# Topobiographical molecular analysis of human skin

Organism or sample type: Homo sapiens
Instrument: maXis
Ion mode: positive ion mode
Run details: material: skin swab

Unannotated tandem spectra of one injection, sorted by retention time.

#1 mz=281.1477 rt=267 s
165.068 ... 15
179.083 ... 7
197.058 ... 27
198.063 ... 9
199.075 ... 15
211.074 ... 100
212.077 ... 17
225.090 ... 46
239.104 ... 9
263.143 ... 12

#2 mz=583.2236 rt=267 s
128.060 ... 83
137.057 ... 69
143.081 ... 100
183.066 ... 71
188.079 ... 77
243.155 ... 74
329.102 ... 71
348.191 ... 71
359.218 ... 97
523.206 ... 77

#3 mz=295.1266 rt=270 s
153.071 ... 4
155.086 ... 4
165.070 ... 4
211.075 ... 100
212.079 ... 13
237.087 ... 4
241.157 ... 3
257.245 ... 10
275.199 ... 6
293.209 ... 5

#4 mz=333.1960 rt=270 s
105.032 ... 21
135.118 ... 6
149.059 ... 100
150.061 ... 24
151.099 ... 8
193.060 ... 6
197.936 ... 6
211.074 ... 8
295.137 ... 6
331.192 ... 7

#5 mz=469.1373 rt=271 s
107.088 ... 72
132.053 ... 69
183.085 ... 92
214.175 ... 69
233.076 ... 100
261.106 ... 90
403.162 ... 87
405.160 ... 92
467.259 ... 67
467.297 ... 67

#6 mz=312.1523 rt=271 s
105.034 ... 14
149.059 ... 27
155.058 ... 13
155.087 ... 17
193.060 ... 15
211.074 ... 100
212.079 ... 13
295.132 ... 51
295.223 ... 17
296.133 ... 22

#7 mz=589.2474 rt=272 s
141.116 ... 25
210.115 ... 10
211.074 ... 78
212.074 ... 16
295.132 ... 100
296.137 ... 37
327.873 ... 12
337.105 ... 16
446.116 ... 12
553.337 ... 14

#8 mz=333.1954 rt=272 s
105.033 ... 20
122.103 ... 7
149.059 ... 100
150.062 ... 26
155.080 ... 10
187.172 ... 7
211.074 ... 9
295.126 ... 8
331.187 ... 16
333.197 ... 11

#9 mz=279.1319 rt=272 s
103.053 ... 46
104.060 ... 13
107.047 ... 30
115.054 ... 21
131.048 ... 100
132.056 ... 43
133.061 ... 20
147.079 ... 16
185.094 ... 25
237.089 ... 45

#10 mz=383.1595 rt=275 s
105.032 ... 33
109.064 ... 37
121.101 ... 36
300.191 ... 37
323.143 ... 100
333.248 ... 36
360.257 ... 42
381.186 ... 34
381.223 ... 47
381.254 ... 36

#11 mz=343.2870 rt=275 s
105.032 ... 25
106.074 ... 9
147.079 ... 8
159.116 ... 9
163.074 ... 100
169.061 ... 9
240.230 ... 35
241.233 ... 17
321.161 ... 9
341.200 ... 10

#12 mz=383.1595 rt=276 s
121.098 ... 62
177.040 ... 35
287.058 ... 38
323.149 ... 100
324.147 ... 45
327.264 ... 53
331.215 ... 49
340.063 ... 59
367.228 ... 39
381.099 ... 55

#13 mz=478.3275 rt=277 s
107.083 ... 13
172.114 ... 16
190.061 ... 11
233.080 ... 11
237.024 ... 10
257.147 ... 10
287.099 ... 10
316.282 ... 100
317.284 ... 46
385.225 ... 10

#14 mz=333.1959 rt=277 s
105.033 ... 11
106.033 ... 7
123.116 ... 9
149.059 ... 100
150.061 ... 21
151.097 ... 9
183.028 ... 7
183.144 ... 7
191.177 ... 11
205.085 ... 7

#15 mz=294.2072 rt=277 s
91.056 ... 27
111.078 ... 31
135.116 ... 49
141.071 ... 30
151.111 ... 28
179.142 ... 27
199.074 ... 66
211.075 ... 93
275.201 ... 53
277.215 ... 100

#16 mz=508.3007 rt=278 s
111.041 ... 16
201.112 ... 19
273.169 ... 100
274.169 ... 18
291.175 ... 12
401.218 ... 64
473.274 ... 64
474.270 ... 23
475.288 ... 8
491.285 ... 18

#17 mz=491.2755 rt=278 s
111.044 ... 23
129.052 ... 13
189.062 ... 17
201.110 ... 18
245.139 ... 15
273.167 ... 100
274.172 ... 13
401.214 ... 60
402.217 ... 15
473.275 ... 40

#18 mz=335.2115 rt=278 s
107.042 ... 45
136.123 ... 34
149.058 ... 100
150.060 ... 70
151.007 ... 39
246.150 ... 38
271.166 ... 38
313.132 ... 38
315.197 ... 36
333.205 ... 100

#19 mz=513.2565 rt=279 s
137.092 ... 57
143.014 ... 100
169.076 ... 47
183.063 ... 47
267.157 ... 60
296.236 ... 47
329.212 ... 70
330.219 ... 55
496.288 ... 53
511.218 ... 66

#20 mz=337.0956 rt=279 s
139.073 ... 35
145.044 ... 22
161.061 ... 23
191.173 ... 23
193.099 ... 23
197.046 ... 22
302.197 ... 25
313.209 ... 22
335.179 ... 38
335.218 ... 100

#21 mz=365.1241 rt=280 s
141.021 ... 30
157.047 ... 41
171.109 ... 30
177.160 ... 32
197.154 ... 34
275.112 ... 32
303.292 ... 41
313.807 ... 38
341.024 ... 34
363.250 ... 100

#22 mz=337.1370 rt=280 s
115.053 ... 16
116.062 ... 19
189.087 ... 13
190.098 ... 64
191.083 ... 22
192.089 ... 14
221.098 ... 15
295.131 ... 100
296.136 ... 23
335.217 ... 66

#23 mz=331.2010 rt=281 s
105.033 ... 23
144.040 ... 6
149.058 ... 100
150.062 ... 8
171.099 ... 8
277.213 ... 9
278.215 ... 7
279.186 ... 11
280.193 ... 7
295.223 ... 8

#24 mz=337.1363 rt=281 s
116.066 ... 12
189.095 ... 7
190.098 ... 20
257.242 ... 10
295.132 ... 100
296.136 ... 21
297.138 ... 8
334.207 ... 9
335.181 ... 11
335.217 ... 36

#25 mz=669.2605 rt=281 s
120.093 ... 56
131.081 ... 78
141.070 ... 96
143.087 ... 62
147.082 ... 62
161.093 ... 58
169.102 ... 100
331.186 ... 64
363.204 ... 60
610.261 ... 62

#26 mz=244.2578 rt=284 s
97.996 ... 10
121.066 ... 8
133.060 ... 8
155.109 ... 9
160.015 ... 8
162.110 ... 8
187.131 ... 8
203.029 ... 12
213.076 ... 8
244.261 ... 100

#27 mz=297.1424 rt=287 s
99.079 ... 16
109.102 ... 15
194.073 ... 11
211.077 ... 27
223.076 ... 10
237.089 ... 54
257.247 ... 83
275.256 ... 18
279.134 ... 55
297.147 ... 100

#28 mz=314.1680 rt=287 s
105.033 ... 31
149.058 ... 100
150.063 ... 18
165.068 ... 16
211.073 ... 15
223.076 ... 15
237.090 ... 14
279.137 ... 21
297.147 ... 94
298.151 ... 34

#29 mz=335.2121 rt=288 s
149.058 ... 16
150.062 ... 16
158.971 ... 5
193.016 ... 6
205.096 ... 4
239.132 ... 5
263.088 ... 5
294.046 ... 5
333.197 ... 19
335.217 ... 100

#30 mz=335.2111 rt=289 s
149.059 ... 34
150.062 ... 42
163.111 ... 10
193.135 ... 10
247.999 ... 11
272.077 ... 10
301.056 ... 10
316.285 ... 10
324.108 ... 10
333.202 ... 100

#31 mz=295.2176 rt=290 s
91.054 ... 16
107.085 ... 25
147.117 ... 16
149.094 ... 33
205.124 ... 15
223.134 ... 20
257.248 ... 37
275.199 ... 100
276.200 ... 52
293.208 ... 29

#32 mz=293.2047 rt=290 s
119.087 ... 11
135.113 ... 9
147.116 ... 12
149.095 ... 23
191.102 ... 16
223.131 ... 14
229.192 ... 12
257.189 ... 18
275.198 ... 100
276.199 ... 20

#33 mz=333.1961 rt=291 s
105.032 ... 20
106.035 ... 6
137.127 ... 9
149.059 ... 100
150.062 ... 16
221.183 ... 4
247.111 ... 4
252.096 ... 5
313.262 ... 5
331.212 ... 6

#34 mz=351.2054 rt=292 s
107.083 ... 44
119.088 ... 44
135.074 ... 44
139.113 ... 54
215.098 ... 48
239.126 ... 46
254.859 ... 48
272.980 ... 46
316.709 ... 60
349.199 ... 100

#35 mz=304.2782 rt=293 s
95.085 ... 34
107.046 ... 37
107.067 ... 34
113.061 ... 43
122.082 ... 40
193.130 ... 44
245.046 ... 37
256.262 ... 100
285.280 ... 96
296.140 ... 38

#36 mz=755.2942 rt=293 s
141.072 ... 67
194.109 ... 90
195.113 ... 81
253.157 ... 83
313.170 ... 88
337.108 ... 95
395.196 ... 67
434.215 ... 100
455.198 ... 93
615.280 ... 71

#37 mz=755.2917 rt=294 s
107.090 ... 68
129.068 ... 85
193.097 ... 71
195.109 ... 78
295.849 ... 81
350.804 ... 71
374.200 ... 100
381.250 ... 76
515.222 ... 68
656.160 ... 76

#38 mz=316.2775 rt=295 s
105.033 ... 21
109.097 ... 9
149.059 ... 100
150.063 ... 12
177.089 ... 11
251.234 ... 6
268.259 ... 9
280.262 ... 32
298.274 ... 26
299.272 ... 10

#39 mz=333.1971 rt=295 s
105.033 ... 30
131.085 ... 9
149.059 ... 100
150.062 ... 19
151.102 ... 7
192.089 ... 7
227.211 ... 7
261.218 ... 7
331.189 ... 13
333.199 ... 54

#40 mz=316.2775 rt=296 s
105.031 ... 18
109.099 ... 8
149.059 ... 90
150.060 ... 11
250.252 ... 8
262.251 ... 13
280.262 ... 57
281.262 ... 13
298.274 ... 100
299.273 ... 14

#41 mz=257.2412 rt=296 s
103.095 ... 32
105.033 ... 83
125.127 ... 29
141.090 ... 29
163.074 ... 100
172.947 ... 31
203.049 ... 32
207.071 ... 36
239.124 ... 94
255.120 ... 28

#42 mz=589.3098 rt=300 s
227.127 ... 72
228.124 ... 21
383.203 ... 89
384.208 ... 22
397.221 ... 30
401.216 ... 93
415.232 ... 63
553.299 ... 74
554.308 ... 24
571.309 ... 100

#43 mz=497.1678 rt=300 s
211.067 ... 10
217.083 ... 8
233.075 ... 10
261.107 ... 31
261.144 ... 9
291.237 ... 9
305.144 ... 9
442.511 ... 9
477.288 ... 9
497.175 ... 100

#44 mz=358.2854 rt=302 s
105.034 ... 27
116.051 ... 10
163.074 ... 100
164.079 ... 8
264.092 ... 8
269.068 ... 9
303.226 ... 8
322.270 ... 8
340.285 ... 11
342.303 ... 9

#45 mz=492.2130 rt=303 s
105.033 ... 41
106.031 ... 10
117.090 ... 31
149.059 ... 100
193.084 ... 41
211.092 ... 10
265.106 ... 15
341.097 ... 53
475.187 ... 16
489.310 ... 11

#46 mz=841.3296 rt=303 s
105.077 ... 88
129.064 ... 71
167.084 ... 76
280.171 ... 79
339.199 ... 69
465.268 ... 48
481.215 ... 78
541.236 ... 52
601.262 ... 100
781.316 ... 55

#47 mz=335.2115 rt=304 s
95.085 ... 25
125.096 ... 24
149.056 ... 41
150.059 ... 41
151.059 ... 41
195.099 ... 24
221.082 ... 24
287.163 ... 25
314.156 ... 25
333.201 ... 100

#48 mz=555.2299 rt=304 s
117.067 ... 51
147.116 ... 64
183.117 ... 57
229.076 ... 53
241.095 ... 55
245.141 ... 77
369.250 ... 51
495.222 ... 100
521.281 ... 53
535.327 ... 74

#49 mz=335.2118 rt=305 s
149.060 ... 54
149.090 ... 12
150.061 ... 40
151.065 ... 20
151.117 ... 12
175.148 ... 13
253.088 ... 12
277.207 ... 14
333.160 ... 22
333.201 ... 100

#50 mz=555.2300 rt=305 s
95.085 ... 5
117.072 ... 7
131.086 ... 7
245.143 ... 5
342.884 ... 5
355.085 ... 5
476.247 ... 6
477.093 ... 5
495.216 ... 8
555.238 ... 100

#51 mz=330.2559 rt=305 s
105.034 ... 19
105.066 ... 9
135.123 ... 9
149.058 ... 100
171.098 ... 10
267.192 ... 11
275.199 ... 9
277.212 ... 9
293.207 ... 24
295.223 ... 12

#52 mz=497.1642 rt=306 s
135.116 ... 37
183.094 ... 39
185.132 ... 47
261.104 ... 100
281.132 ... 52
293.211 ... 79
327.229 ... 39
369.132 ... 44
415.181 ... 40
443.244 ... 40

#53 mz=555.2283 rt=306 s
124.140 ... 65
129.068 ... 56
227.124 ... 90
254.063 ... 60
321.104 ... 90
337.104 ... 100
369.223 ... 60
397.710 ... 63
434.104 ... 52
495.231 ... 90

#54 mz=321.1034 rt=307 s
199.070 ... 38
200.076 ... 14
248.244 ... 13
282.283 ... 14
283.281 ... 47
300.285 ... 19
301.293 ... 24
318.299 ... 41
319.303 ... 100
321.108 ... 67

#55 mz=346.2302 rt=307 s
163.081 ... 54
164.078 ... 76
188.106 ... 44
188.144 ... 100
200.104 ... 47
216.139 ... 75
258.149 ... 49
328.222 ... 63
338.170 ... 68
341.215 ... 47

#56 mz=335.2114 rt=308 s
105.032 ... 30
119.082 ... 25
121.104 ... 24
128.105 ... 23
149.058 ... 53
150.071 ... 28
174.021 ... 27
212.100 ... 24
333.167 ... 45
333.205 ... 100

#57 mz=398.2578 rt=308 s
91.010 ... 4
140.008 ... 6
155.104 ... 6
158.095 ... 4
265.245 ... 5
282.273 ... 13
283.285 ... 5
300.288 ... 100
301.290 ... 21
375.161 ... 5

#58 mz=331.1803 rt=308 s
105.032 ... 34
107.079 ... 10
149.058 ... 100
150.063 ... 20
195.139 ... 12
277.214 ... 15
278.221 ... 15
279.223 ... 11
295.229 ... 18
297.234 ... 11

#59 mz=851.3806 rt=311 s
97.069 ... 3
214.123 ... 3
415.203 ... 7
416.213 ... 5
437.192 ... 100
438.196 ... 34
439.199 ... 11
453.178 ... 4
479.263 ... 3
675.984 ... 3

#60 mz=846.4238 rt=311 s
119.084 ... 30
135.079 ... 12
415.211 ... 44
416.206 ... 18
432.233 ... 24
433.230 ... 13
434.256 ... 11
437.189 ... 100
842.339 ... 12
843.346 ... 12
